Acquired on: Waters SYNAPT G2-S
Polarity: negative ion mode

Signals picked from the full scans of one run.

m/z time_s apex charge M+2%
223.098 207 1.9e2 - -
333.206 207 1.6e2 - -
492.353 207 1.6e2 - -
378.157 207 1.4e2 - -
157.930 207 1.4e2 - -
213.113 207 1.2e2 - -
353.163 210 2.7e2 - -
323.188 210 2.6e2 - -
474.285 210 2.3e2 - -
544.313 210 2.2e2 - -
287.186 210 2.1e2 - -
354.217 210 2.1e2 - -
449.295 210 2.0e2 - -
387.286 210 1.9e2 - -
211.134 210 1.8e2 - -
143.988 210 1.7e2 - -
253.110 210 1.7e2 - -
267.143 213 2.6e2 - -
431.187 213 2.2e2 - -
171.983 213 2.2e2 - -
327.217 213 2.0e2 - -
250.144 213 2.0e2 - -
443.300 213 1.8e2 - -
208.987 213 1.7e2 - -
308.151 213 1.7e2 - -
145.050 213 1.6e2 - -
275.166 213 1.4e2 - -
641.427 213 1.3e2 - -
409.199 213 1.2e2 - -
333.136 216 2.7e2 - -
371.243 216 2.5e2 - -
469.283 216 2.3e2 - -
295.176 216 2.1e2 - -
265.108 216 1.9e2 - -
299.153 216 1.9e2 - -
1065.649 216 1.9e2 - -
253.081 216 1.8e2 - -
243.197 216 1.7e2 - -
379.177 216 1.5e2 - -
325.143 216 1.4e2 - -
382.252 216 1.4e2 - -
627.411 216 1.3e2 - -
267.089 216 1.2e2 - -
269.138 219 2.4e2 - -
383.145 219 2.2e2 - -
299.187 219 2.2e2 - -
349.240 219 2.2e2 - -
599.378 219 2.0e2 - -
257.212 219 2.0e2 - -
151.040 219 1.9e2 - -
287.222 219 1.9e2 - -
354.152 219 1.9e2 - -
569.301 219 1.9e2 - -
655.442 219 1.8e2 - -
239.067 219 1.8e2 - -
612.311 219 1.7e2 - -
557.335 219 1.6e2 - -
337.234 219 1.5e2 - -
399.275 219 1.4e2 - -
178.977 222 2.6e2 - -
616.351 222 2.3e2 - -
337.167 222 2.0e2 - -
145.931 222 2.0e2 - -
383.316 222 1.8e2 - -
433.332 222 1.8e2 - -
301.163 222 1.8e2 - -
313.103 222 1.7e2 - -
285.243 222 1.7e2 - -
439.273 222 1.7e2 - -
435.277 222 1.6e2 - -
413.232 222 1.4e2 - -
354.203 222 1.3e2 - -
285.168 222 1.2e2 - -
281.176 225 2.6e2 - -
544.315 225 2.4e2 - -
669.458 225 2.4e2 - -
440.188 225 2.3e2 - -
395.317 225 2.3e2 - -
585.364 225 2.2e2 - -
336.229 225 2.0e2 - -
267.124 225 1.9e2 - -
377.085 225 1.9e2 - -
545.311 225 1.8e2 - -
146.985 225 1.6e2 - -
245.084 225 1.4e2 - -
391.252 228 2.7e2 - -
397.158 228 2.6e2 - -
492.348 228 2.4e2 - -
100.926 228 2.0e2 - -
201.113 228 1.8e2 - -
365.235 228 1.8e2 - -
659.403 228 1.7e2 - -
471.333 228 1.6e2 - -
296.044 228 1.6e2 - -
237.111 228 1.6e2 - -
169.087 228 1.4e2 - -
222.040 231 2.4e2 - -
283.154 231 1.9e2 - -
377.162 231 1.8e2 - -
215.165 231 1.8e2 - -
263.163 231 1.6e2 - -
381.157 231 1.3e2 - -
384.160 236 2.6e2 - -
381.194 236 2.5e2 - -
316.947 236 2.4e2 - -
485.348 236 2.4e2 - -
323.152 236 1.9e2 - -
367.155 236 1.3e2 - -
309.207 236 1.2e2 - -
497.333 239 2.5e2 - -
282.251 239 2.4e2 - -
219.102 239 2.3e2 - -
429.152 239 2.1e2 - -
229.952 239 1.9e2 - -
128.928 239 1.8e2 - -
267.233 239 1.7e2 - -
144.981 239 1.7e2 - -
294.137 239 1.3e2 - -
503.319 242 2.6e2 - -
220.146 242 2.1e2 - -
235.926 242 2.0e2 - -
441.301 242 2.0e2 - -
441.204 242 2.0e2 - -
516.333 242 2.0e2 - -
382.183 242 1.9e2 - -
429.286 242 1.8e2 - -
237.079 242 1.7e2 - -
393.229 242 1.7e2 - -
378.155 242 1.6e2 - -
251.096 245 1.9e2 - -
329.196 245 1.6e2 - -
355.248 245 1.5e2 - -
255.160 245 1.3e2 - -
519.373 248 2.5e2 - -
351.252 248 2.4e2 - -
323.221 248 2.4e2 - -
327.257 248 2.1e2 - -
405.266 248 2.0e2 - -
160.892 248 2.0e2 - -
239.092 248 1.8e2 - -
470.197 248 1.8e2 - -
129.976 248 1.8e2 - -
287.150 248 1.7e2 - -
275.088 248 1.6e2 - -
437.197 248 1.6e2 - -
1031.575 251 2.4e2 1 -
409.309 251 2.4e2 - -
613.395 251 2.3e2 - -
409.190 251 1.8e2 - -
251.129 251 1.7e2 - -
385.162 251 1.6e2 - -
377.088 251 1.6e2 - -
600.379 251 1.4e2 - -
269.249 254 2.0e2 - -
367.214 254 1.9e2 - -
229.144 254 1.9e2 - -
353.141 254 1.8e2 - -
199.025 254 1.8e2 - -
612.311 254 1.7e2 - -
329.233 254 1.7e2 - -
616.355 254 1.6e2 - -
451.213 254 1.5e2 - -
287.185 254 1.5e2 - -
641.427 254 1.5e2 - -
281.104 254 1.4e2 - -
354.147 254 1.4e2 - -
499.363 257 2.5e2 - -
275.167 257 2.2e2 - -
806.411 257 2.2e2 - -
423.160 257 1.8e2 - -
167.103 257 1.8e2 - -
520.376 257 1.8e2 - -
285.132 257 1.5e2 - -
338.209 257 1.5e2 - -
142.981 257 1.4e2 - -
738.481 257 1.4e2 - -
265.074 257 1.2e2 - -
225.077 257 1.2e2 - -
357.163 260 2.6e2 - -
367.285 260 2.2e2 - -
398.232 260 2.0e2 - -
338.125 260 1.8e2 - -
409.185 260 1.7e2 - -
199.098 260 1.5e2 - -
263.076 260 1.5e2 - -
240.026 260 1.4e2 - -
193.089 265 2.6e2 - -
145.050 265 1.9e2 - -
337.166 265 1.9e2 - -
239.067 265 1.7e2 - -
86.986 265 1.5e2 - -
146.984 265 1.5e2 - -
238.931 265 1.3e2 - -
209.048 265 1.2e2 - -
327.216 268 2.5e2 - -
468.218 268 2.5e2 - -
471.332 268 2.4e2 - -
339.177 268 2.0e2 - -
249.032 268 2.0e2 - -
215.128 268 1.8e2 - -
